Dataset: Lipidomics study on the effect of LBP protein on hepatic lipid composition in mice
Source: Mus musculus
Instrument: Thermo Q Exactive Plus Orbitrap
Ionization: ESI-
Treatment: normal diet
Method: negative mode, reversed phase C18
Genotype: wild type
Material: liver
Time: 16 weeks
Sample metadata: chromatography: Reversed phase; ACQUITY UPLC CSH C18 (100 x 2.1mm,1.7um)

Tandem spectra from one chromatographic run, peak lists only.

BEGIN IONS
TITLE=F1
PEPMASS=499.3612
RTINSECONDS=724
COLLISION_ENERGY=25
125.096 95
126.902 10
158.976 27
174.954 7
187.095 39
207.942 8
226.964 23
243.122 36
250.897 9
255.231 100
261.131 42
294.885 31
304.912 7
499.362 47
END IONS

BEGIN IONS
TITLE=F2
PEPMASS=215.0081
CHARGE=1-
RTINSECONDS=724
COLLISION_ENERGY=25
214.969 1
215.008 100
215.047 1
215.057 1
END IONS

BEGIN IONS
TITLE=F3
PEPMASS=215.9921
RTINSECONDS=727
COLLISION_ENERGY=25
144.007 3
215.992 100
END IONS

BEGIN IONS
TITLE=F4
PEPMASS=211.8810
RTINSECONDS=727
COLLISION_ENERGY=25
126.903 100
211.881 23
END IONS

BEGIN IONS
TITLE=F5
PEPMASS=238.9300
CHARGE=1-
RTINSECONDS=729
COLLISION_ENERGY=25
96.958 4
102.955 100
112.984 7
126.903 22
170.882 4
171.010 4
195.102 3
195.137 8
223.025 4
END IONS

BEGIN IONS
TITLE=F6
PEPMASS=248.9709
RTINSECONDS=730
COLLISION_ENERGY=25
112.984 100
136.908 3
180.911 11
248.971 66
END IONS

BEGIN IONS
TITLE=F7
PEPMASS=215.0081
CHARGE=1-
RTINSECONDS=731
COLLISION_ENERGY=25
214.959 1
214.969 1
215.008 100
215.047 1
215.057 1
END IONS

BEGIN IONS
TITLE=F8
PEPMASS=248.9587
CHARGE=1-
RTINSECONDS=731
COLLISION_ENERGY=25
112.984 100
136.908 3
180.911 9
END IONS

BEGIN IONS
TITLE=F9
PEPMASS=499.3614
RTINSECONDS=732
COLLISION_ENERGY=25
125.095 94
126.903 7
144.881 7
158.977 22
174.954 11
187.095 47
226.964 27
243.121 42
255.231 100
261.133 60
294.886 27
304.912 10
463.107 7
499.362 54
END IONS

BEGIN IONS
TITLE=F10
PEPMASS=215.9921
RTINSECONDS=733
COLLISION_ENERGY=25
144.007 3
215.992 100
END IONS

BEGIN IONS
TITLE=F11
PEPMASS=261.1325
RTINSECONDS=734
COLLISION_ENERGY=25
124.946 4
125.095 46
126.903 28
181.108 4
187.096 100
187.798 3
214.924 11
261.133 48
END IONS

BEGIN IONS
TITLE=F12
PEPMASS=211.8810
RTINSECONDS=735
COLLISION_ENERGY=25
126.903 100
211.881 20
END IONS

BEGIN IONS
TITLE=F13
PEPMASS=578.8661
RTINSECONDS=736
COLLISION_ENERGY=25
102.955 100
112.984 28
114.853 26
118.980 30
168.028 27
238.930 56
254.089 32
265.236 25
380.842 28
436.247 28
488.161 28
END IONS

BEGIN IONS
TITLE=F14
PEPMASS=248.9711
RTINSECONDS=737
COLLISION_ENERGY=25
112.984 100
136.908 3
180.911 10
248.971 79
END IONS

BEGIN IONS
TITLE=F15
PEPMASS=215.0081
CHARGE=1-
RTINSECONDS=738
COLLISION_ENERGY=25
214.969 1
215.008 100
215.047 1
215.057 1
215.127 1
END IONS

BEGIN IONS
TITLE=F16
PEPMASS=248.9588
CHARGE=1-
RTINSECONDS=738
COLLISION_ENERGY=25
112.984 100
136.908 3
180.911 10
END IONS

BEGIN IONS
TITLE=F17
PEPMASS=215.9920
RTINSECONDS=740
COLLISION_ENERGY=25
144.007 2
215.992 100
END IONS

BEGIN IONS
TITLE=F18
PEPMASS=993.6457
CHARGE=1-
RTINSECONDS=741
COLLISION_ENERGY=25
112.984 100
180.971 9
797.648 20
END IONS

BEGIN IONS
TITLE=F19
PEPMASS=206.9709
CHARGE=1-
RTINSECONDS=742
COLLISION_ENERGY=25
118.991 15
121.028 4
162.981 100
164.893 5
206.971 47
END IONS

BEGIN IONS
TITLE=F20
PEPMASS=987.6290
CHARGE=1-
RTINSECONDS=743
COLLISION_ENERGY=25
104.953 3
118.964 5
146.959 27
174.954 100
721.096 3
END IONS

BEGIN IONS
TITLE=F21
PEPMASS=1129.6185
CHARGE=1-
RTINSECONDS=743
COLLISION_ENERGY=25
112.984 100
162.889 3
180.971 23
248.897 4
248.958 34
316.948 4
353.670 3
END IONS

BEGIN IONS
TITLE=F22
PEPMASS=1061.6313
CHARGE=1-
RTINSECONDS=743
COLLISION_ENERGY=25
112.984 100
180.971 11
248.959 10
797.649 4
END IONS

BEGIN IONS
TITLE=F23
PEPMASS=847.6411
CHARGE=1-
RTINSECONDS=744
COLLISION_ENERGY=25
168.041 11
797.648 100
END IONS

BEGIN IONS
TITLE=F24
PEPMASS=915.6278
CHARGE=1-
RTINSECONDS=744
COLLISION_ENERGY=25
88.057 3
102.955 100
197.171 3
403.146 3
797.648 20
END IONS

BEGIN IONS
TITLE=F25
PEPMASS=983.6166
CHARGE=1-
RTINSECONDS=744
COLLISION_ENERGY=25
102.955 100
112.984 7
155.187 5
170.943 14
180.789 5
368.680 6
467.025 6
797.645 39
END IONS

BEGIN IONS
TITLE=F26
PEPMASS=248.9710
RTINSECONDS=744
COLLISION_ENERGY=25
112.984 98
180.911 8
248.971 100
END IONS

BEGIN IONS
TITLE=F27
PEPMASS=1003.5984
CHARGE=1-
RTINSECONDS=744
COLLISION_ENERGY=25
78.957 13
102.947 31
146.937 100
189.929 14
190.926 61
213.163 10
223.975 11
267.967 48
317.753 10
608.192 10
613.338 35
866.884 12
897.564 35
END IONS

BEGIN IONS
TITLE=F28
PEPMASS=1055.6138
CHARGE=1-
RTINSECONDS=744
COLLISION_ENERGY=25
104.952 3
146.959 7
174.954 100
242.941 15
271.057 3
349.391 3
429.211 3
1009.683 3
END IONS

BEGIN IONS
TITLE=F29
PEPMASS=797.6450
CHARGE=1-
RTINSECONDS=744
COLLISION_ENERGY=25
78.957 7
168.041 21
417.049 1
797.649 100
END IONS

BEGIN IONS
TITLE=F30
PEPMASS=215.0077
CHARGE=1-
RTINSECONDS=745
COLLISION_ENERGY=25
214.958 1
215.008 100
215.127 1
END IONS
